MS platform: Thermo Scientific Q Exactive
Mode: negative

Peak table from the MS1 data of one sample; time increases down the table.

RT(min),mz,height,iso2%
13.63,272.108,3.0e5,-
13.63,242.097,1.6e5,-
13.63,96.969,9.6e4,-
13.63,127.051,6.9e4,-
13.65,102.056,1.5e5,-
13.68,245.075,3.8e5,-
13.68,128.035,1.8e5,-
13.68,217.976,1.7e5,-
13.68,220.063,1.3e5,-
13.68,117.056,6.5e4,-
13.68,321.061,5.8e4,-
13.68,112.999,4.6e4,-
13.68,168.027,4.3e4,-
13.68,327.078,4.1e4,-
13.68,403.064,4.1e4,-
13.70,279.000,9.0e4,-
13.70,356.977,6.2e4,-
13.70,114.975,4.6e4,-
13.70,171.020,4.0e4,-
13.72,290.119,2.7e5,-
13.72,462.114,1.3e5,-
13.72,116.921,1.3e5,-
13.72,155.976,8.9e4,-
13.72,246.047,6.8e4,-
13.72,261.040,5.2e4,-
13.72,105.032,5.0e4,-
13.72,197.567,5.0e4,-
13.72,290.037,4.1e4,-
13.75,237.953,4.1e5,-
13.75,231.059,3.5e5,-
13.75,186.038,3.4e5,-
13.75,320.047,3.0e5,-
13.75,189.013,2.6e5,-
13.75,218.942,1.7e5,-
13.75,262.024,1.6e5,-
13.75,100.933,1.6e5,-
13.75,316.116,1.2e5,-
13.75,193.911,9.6e4,-
13.75,458.191,9.3e4,-
13.75,389.125,8.0e4,-
13.75,415.141,7.4e4,-
13.75,355.978,7.1e4,-
13.75,159.023,6.1e4,-
13.75,247.025,5.3e4,-
13.75,161.994,5.1e4,-
13.75,307.046,5.1e4,-
13.75,186.026,4.9e4,-
13.75,314.945,4.6e4,-
13.75,200.023,4.3e4,-
13.75,191.068,4.0e4,-
13.77,159.992,9.1e4,-
13.77,144.027,7.4e4,-
13.77,113.926,7.2e4,-
13.77,194.820,6.7e4,-
13.77,75.029,4.6e4,-
13.77,135.050,4.4e4,-
13.79,92.975,2.2e5,-
13.79,202.003,1.4e5,-
13.79,285.001,1.3e5,-
13.79,194.993,9.3e4,-
13.79,214.048,6.6e4,-
13.79,208.020,6.6e4,-
13.79,97.931,4.5e4,-
13.79,243.953,4.5e4,-
13.82,314.930,4.2e5,8
13.82,196.904,1.9e5,-
13.82,471.084,7.1e4,-
13.82,344.027,6.2e4,-
13.82,284.006,4.9e4,-
13.84,77.015,2.0e5,-
13.84,132.923,1.8e5,-
13.84,350.860,1.5e5,-
13.84,234.958,1.3e5,-
13.84,176.895,1.1e5,-
13.84,85.999,1.1e5,-
13.84,270.888,9.7e4,-
13.84,94.972,9.5e4,-
13.84,238.956,4.7e4,-
13.86,273.883,4.3e5,-
13.86,118.927,3.7e5,-
13.86,196.902,3.4e5,-
13.86,161.913,3.4e5,-
13.86,223.984,2.0e5,-
13.86,274.880,1.4e5,-
13.86,100.926,1.0e5,-
13.86,177.903,8.8e4,-
13.86,240.870,8.0e4,-
13.86,316.890,4.0e4,-
13.89,295.831,3.6e5,-
13.89,270.925,3.6e5,-
13.89,137.891,2.8e5,-
13.89,336.858,2.4e5,-
13.89,276.931,5.8e4,-
13.89,352.823,5.7e4,-
13.89,337.917,4.2e4,-
13.91,129.056,4.0e5,-
13.91,132.900,3.8e5,-
13.91,79.957,3.5e5,-
13.91,143.915,3.3e5,-
13.91,314.877,2.3e5,-
